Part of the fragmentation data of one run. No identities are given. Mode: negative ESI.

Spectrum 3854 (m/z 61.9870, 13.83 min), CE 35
61.987   100, 61.995   24

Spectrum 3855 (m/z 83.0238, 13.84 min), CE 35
65.013   1, 66.958   1, 81.033   1, 83.024   100

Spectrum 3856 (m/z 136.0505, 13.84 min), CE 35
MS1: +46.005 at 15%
67.029   32, 72.932   15, 74.023   53, 75.991   16, 76.990   24, 78.958   35, 95.024   24, 96.032   35, 109.039   23, 118.013   55, 118.040   29, 119.016   51, 133.984   17, 136.051   100

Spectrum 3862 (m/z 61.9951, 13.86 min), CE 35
61.987   100, 61.995   23

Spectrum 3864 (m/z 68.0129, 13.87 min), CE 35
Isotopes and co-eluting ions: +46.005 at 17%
50.002   32, 51.026   1, 65.997   3, 68.013   100

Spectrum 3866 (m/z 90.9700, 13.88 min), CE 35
50.002   3, 60.035   1, 64.018   1, 74.990   7, 90.970   100

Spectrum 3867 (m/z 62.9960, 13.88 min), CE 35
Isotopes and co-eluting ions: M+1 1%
60.992   1, 62.996   100

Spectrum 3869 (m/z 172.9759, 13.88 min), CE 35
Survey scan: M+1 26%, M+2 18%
65.013   4, 74.993   50, 90.970   12, 91.029   3, 106.040   2, 130.983   4, 132.056   6, 132.983   100, 133.984   4, 146.035   5, 146.071   3, 154.947   10, 154.959   4, 172.976   88

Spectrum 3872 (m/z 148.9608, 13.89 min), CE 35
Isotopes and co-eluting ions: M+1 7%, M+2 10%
74.993   56, 75.993   2, 81.045   1, 90.932   1, 90.970   1, 102.124   1, 106.040   2, 121.028   1, 148.961   100

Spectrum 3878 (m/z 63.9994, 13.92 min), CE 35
63.961   4, 63.991   100, 63.999   26

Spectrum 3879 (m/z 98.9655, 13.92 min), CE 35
70.058   65, 78.958   100, 82.953   70

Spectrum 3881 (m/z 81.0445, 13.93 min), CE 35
64.018   5, 65.013   17, 78.958   5, 81.045   100

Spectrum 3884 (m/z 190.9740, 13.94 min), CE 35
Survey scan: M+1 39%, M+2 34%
74.992   1, 90.970   2, 132.983   3, 150.959   2, 164.939   5, 190.974   100

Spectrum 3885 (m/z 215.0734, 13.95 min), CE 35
65.957   11, 66.965   23, 74.993   3, 92.049   3, 93.053   5, 138.039   4, 142.996   4, 144.000   5, 144.008   6, 147.100   9, 148.961   20, 149.115   13, 174.940   5, 215.074   100

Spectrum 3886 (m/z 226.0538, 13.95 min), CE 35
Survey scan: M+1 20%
57.033   96, 74.993   4, 92.049   7, 94.123   2, 120.924   3, 133.141   3, 141.001   32, 156.012   100, 165.085   3, 191.958   2, 209.958   3, 216.956   5, 216.968   13, 226.054   55

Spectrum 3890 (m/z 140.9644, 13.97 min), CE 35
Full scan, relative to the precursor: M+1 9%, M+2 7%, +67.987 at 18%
63.961   5, 74.993   100, 78.958   3, 140.965   2

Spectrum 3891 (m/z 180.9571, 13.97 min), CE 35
66.887   2, 74.993   100, 78.958   7, 82.040   2, 93.034   9, 122.984   4, 126.907   2, 140.965   40, 158.975   13, 170.002   2, 180.958   6

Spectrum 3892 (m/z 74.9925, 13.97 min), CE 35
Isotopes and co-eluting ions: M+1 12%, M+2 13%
74.993   100

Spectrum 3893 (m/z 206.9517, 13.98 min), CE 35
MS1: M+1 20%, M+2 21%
74.993   1, 132.983   7, 148.961   1, 206.952   100

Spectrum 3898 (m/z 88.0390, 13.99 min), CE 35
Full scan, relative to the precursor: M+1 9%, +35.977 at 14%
65.963   8, 72.908   8, 88.039   100

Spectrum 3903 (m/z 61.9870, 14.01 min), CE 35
61.987   100, 61.995   23

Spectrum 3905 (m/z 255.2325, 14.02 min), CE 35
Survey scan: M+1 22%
74.993   2, 76.990   1, 172.976   1, 194.959   1, 207.948   1, 215.943   1, 228.933   2, 228.944   1, 241.911   1, 241.923   3, 241.934   1, 242.923   1, 250.940   1, 255.233   100

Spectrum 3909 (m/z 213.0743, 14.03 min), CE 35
63.961   10, 64.969   21, 65.968   1, 92.049   3, 93.053   3, 136.043   3, 137.046   2, 141.001   4, 142.004   5, 147.100   7, 149.116   12, 156.011   2, 157.015   2, 213.078   100

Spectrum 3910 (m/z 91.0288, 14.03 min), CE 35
50.002   17, 59.966   5, 74.990   71, 75.961   7, 91.029   100

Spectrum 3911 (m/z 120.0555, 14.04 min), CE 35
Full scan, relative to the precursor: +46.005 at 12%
61.987   3, 65.013   3, 79.029   4, 114.880   1, 120.056   100

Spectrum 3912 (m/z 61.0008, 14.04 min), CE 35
60.992   100

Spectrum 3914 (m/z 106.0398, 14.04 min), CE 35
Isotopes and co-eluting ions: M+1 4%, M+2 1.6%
59.995   1, 64.018   10, 65.013   15, 79.029   1, 106.040   100

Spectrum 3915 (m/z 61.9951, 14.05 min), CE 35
61.987   100, 61.995   24

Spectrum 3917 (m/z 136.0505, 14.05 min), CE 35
65.013   21, 67.029   15, 75.993   22, 78.958   14, 84.013   13, 94.040   32, 95.024   31, 96.032   24, 109.040   31, 118.040   30, 136.051   100

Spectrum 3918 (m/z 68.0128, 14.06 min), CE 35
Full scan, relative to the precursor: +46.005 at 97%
50.002   35, 58.896   1, 65.997   3, 68.013   100

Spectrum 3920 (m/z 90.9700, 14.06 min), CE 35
50.002   5, 59.966   1, 65.013   1, 65.074   1, 74.990   10, 90.970   100

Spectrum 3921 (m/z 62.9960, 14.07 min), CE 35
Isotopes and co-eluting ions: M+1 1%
62.996   100

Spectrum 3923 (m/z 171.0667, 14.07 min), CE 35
65.013   2, 67.029   3, 74.993   52, 90.970   12, 91.029   2, 106.040   2, 119.024   3, 132.056   7, 132.983   100, 133.984   4, 146.035   5, 146.072   2, 154.947   13, 154.959   4

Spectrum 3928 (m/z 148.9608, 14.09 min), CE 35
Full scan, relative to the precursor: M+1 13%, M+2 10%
72.992   1, 73.006   1, 73.009   1, 74.993   55, 75.993   2, 87.007   1, 90.932   1, 90.970   1, 106.040   2, 116.023   1, 148.961   100

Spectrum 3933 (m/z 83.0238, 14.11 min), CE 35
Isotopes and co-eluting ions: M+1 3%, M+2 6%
65.013   1, 65.997   1, 75.956   1, 83.024   100

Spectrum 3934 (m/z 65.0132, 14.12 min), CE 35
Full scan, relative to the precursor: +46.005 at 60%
63.961   1, 64.005   3, 64.969   1, 65.013   100

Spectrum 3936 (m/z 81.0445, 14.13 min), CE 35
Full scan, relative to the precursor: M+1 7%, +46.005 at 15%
64.018   5, 65.013   18, 78.958   3, 81.045   100

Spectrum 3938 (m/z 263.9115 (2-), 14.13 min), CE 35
202.948   28, 215.937   59, 219.069   28, 224.942   83, 225.443   40, 237.932   100, 238.433   25, 250.412   31, 250.909   39, 250.923   52, 251.423   32, 259.927   47, 263.911   25, 272.917   24

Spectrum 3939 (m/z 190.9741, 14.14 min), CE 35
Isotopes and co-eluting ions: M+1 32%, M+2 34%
74.993   1, 90.970   2, 132.983   3, 134.981   1, 150.958   1, 164.939   5, 172.964   1, 190.974   100

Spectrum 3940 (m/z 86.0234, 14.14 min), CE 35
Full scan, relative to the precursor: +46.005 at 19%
64.249   11, 75.623   11, 86.024   100

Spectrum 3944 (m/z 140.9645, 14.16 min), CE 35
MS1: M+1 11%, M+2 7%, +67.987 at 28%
63.961   5, 74.993   100, 75.993   2, 78.958   3, 93.033   1, 140.964   2

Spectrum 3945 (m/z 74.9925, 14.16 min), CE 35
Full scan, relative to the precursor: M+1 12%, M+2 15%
74.993   100

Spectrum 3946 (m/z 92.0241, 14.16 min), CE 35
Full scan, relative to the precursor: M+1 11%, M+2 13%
50.002   6, 51.006   2, 56.932   2, 58.016   2, 59.036   3, 65.013   100, 90.104   2, 92.024   61

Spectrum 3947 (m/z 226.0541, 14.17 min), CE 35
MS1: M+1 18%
57.033   95, 61.006   3, 63.961   4, 71.913   3, 72.899   3, 74.992   4, 92.049   11, 93.033   6, 141.001   28, 156.012   100, 194.988   3, 226.054   64

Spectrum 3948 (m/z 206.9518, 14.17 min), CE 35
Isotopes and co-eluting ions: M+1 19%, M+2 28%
74.993   1, 132.983   7, 148.961   1, 188.941   1, 206.952   100

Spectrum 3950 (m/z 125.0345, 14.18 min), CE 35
65.997   73, 67.029   57, 89.896   51, 125.034   100

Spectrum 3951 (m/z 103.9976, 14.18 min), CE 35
54.046   13, 56.074   12, 60.008   100, 67.006   15, 67.012   13, 73.070   13

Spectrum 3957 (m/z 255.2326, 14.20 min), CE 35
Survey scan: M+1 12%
74.993   2, 148.961   1, 172.976   1, 207.948   2, 215.944   2, 220.073   1, 228.933   2, 228.944   1, 229.932   1, 241.923   4, 241.935   1, 242.922   1, 250.939   1, 255.233   100

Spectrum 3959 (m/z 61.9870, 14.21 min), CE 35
61.987   100, 61.995   24

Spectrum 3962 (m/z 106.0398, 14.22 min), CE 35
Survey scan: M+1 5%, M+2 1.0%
64.018   10, 65.013   16, 79.029   1, 106.040   100

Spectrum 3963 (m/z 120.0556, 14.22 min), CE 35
55.941   2, 61.987   4, 65.013   3, 69.957   2, 79.029   5, 93.008   2, 93.044   2, 94.992   3, 120.056   100

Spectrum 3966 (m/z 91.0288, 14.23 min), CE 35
50.002   16, 59.966   4, 64.018   6, 74.990   48, 91.029   100

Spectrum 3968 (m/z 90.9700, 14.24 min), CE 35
50.002   6, 59.966   1, 65.035   1, 65.060   1, 65.091   1, 72.905   1, 74.990   8, 75.893   1, 90.970   100

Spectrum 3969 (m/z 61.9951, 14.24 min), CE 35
61.987   100, 61.995   24

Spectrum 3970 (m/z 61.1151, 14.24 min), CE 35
60.992   100

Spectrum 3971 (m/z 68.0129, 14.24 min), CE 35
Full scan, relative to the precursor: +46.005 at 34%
50.002   43, 65.997   3, 68.013   100

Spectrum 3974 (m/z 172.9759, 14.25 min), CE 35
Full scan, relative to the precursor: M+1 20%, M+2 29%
65.013   3, 74.993   52, 90.970   14, 91.029   2, 111.081   2, 119.024   2, 131.035   1, 132.056   7, 132.983   100, 133.984   3, 146.035   3, 154.947   11, 154.959   4, 172.976   89

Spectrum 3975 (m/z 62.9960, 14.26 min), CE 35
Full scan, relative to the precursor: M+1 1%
60.992   1, 62.996   100

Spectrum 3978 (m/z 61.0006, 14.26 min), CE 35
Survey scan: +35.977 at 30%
60.992   100

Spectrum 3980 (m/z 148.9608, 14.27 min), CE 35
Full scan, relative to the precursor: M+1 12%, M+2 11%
65.997   1, 67.006   1, 72.992   1, 74.993   61, 75.993   1, 84.010   1, 87.007   3, 90.932   1, 90.970   1, 106.040   2, 148.961   100

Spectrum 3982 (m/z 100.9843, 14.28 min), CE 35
56.995   32, 58.029   41, 60.992   16, 74.993   100

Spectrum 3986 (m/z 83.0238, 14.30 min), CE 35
65.013   1, 68.000   1, 83.024   100

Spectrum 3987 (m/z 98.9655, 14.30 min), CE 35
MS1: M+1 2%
98.948   100, 98.955   23, 99.008   5, 99.019   26, 99.027   4

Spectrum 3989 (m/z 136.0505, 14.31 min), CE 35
62.948   16, 63.961   22, 65.013   28, 66.033   20, 72.930   25, 76.990   25, 81.045   34, 96.032   38, 106.040   23, 109.040   37, 118.040   39, 127.899   19, 136.051   100

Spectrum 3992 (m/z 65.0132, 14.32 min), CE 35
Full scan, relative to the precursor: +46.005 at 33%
64.006   2, 64.969   1, 65.013   100

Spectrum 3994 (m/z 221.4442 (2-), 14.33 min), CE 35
74.993   100, 178.959   44, 190.974   15, 191.475   12, 195.948   13, 195.957   20, 208.449   30, 208.947   25, 217.454   20, 219.066   36, 221.445   23, 233.935   19, 234.434   17, 234.933   16

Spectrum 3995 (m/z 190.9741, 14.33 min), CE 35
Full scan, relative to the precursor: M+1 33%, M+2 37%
74.993   1, 90.970   2, 132.983   3, 150.958   2, 164.939   6, 172.964   1, 190.974   100

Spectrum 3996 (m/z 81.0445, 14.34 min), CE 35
64.018   5, 65.013   18, 78.958   2, 81.045   100

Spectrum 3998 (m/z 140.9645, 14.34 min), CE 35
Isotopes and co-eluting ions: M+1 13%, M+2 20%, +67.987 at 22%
63.961   6, 74.993   100, 75.993   2, 78.958   2, 99.055   1, 140.965   2

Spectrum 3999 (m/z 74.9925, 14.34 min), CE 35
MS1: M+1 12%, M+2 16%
74.993   100

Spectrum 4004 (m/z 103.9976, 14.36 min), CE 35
60.008   100, 64.713   14, 64.819   13, 73.664   12, 78.225   12, 81.952   11, 83.241   12, 95.818   13

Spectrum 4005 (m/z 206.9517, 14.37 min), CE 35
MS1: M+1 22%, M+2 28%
74.993   1, 126.904   1, 132.983   6, 148.961   1, 206.952   100

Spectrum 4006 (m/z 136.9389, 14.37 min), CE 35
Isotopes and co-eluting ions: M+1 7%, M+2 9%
78.958   1, 136.939   100

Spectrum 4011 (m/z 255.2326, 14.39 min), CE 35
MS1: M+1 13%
69.888   1, 96.959   1, 136.939   2, 138.936   1, 194.931   1, 196.927   1, 220.070   1, 252.922   1, 255.233   100

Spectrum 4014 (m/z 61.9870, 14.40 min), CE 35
61.987   100, 61.995   23

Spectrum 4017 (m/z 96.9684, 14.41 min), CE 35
79.956   100

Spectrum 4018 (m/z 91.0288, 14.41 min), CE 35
50.002   26, 59.966   7, 64.018   8, 74.990   60, 91.029   100

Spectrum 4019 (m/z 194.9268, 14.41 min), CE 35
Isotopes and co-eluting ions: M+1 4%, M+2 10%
96.959   100, 136.939   10, 194.930   11

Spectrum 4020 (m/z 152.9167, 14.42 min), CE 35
152.917   100, 152.953   1, 152.970   1

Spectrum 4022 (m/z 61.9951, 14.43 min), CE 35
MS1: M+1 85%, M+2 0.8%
61.987   100, 61.995   25

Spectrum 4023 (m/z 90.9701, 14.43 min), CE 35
50.002   6, 59.966   1, 64.018   2, 73.056   1, 73.960   1, 74.990   10, 90.970   100

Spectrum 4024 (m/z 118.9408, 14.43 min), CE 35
95.951   32, 118.941   100

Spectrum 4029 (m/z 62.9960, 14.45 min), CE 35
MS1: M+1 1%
62.996   100

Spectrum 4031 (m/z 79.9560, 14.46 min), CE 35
79.956   100

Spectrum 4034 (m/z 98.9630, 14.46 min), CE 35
81.952   100

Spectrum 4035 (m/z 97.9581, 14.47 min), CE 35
80.956   4, 80.960   1, 81.952   1, 97.958   100

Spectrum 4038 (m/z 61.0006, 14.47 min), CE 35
60.992   100

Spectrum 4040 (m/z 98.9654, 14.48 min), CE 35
81.952   19, 98.963   100

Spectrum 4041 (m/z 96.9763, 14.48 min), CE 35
79.956   100

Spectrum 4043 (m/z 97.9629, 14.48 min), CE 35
80.956   26, 80.960   4, 81.952   9, 97.963   100

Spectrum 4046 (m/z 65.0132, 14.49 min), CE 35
64.005   2, 64.969   1, 65.013   100

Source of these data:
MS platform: Q Exactive
Sample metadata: method: HILIC negative mode DDA; latitude and longitude as deposited: 48.15 N, 123.01 W; dose: 90 nM; treatment: 13C7,15N-labelled homarine; material: marine particulate matter on filter; time: 48 hours; setting: Puget Sound seawater, 8 m depth, summer
Project: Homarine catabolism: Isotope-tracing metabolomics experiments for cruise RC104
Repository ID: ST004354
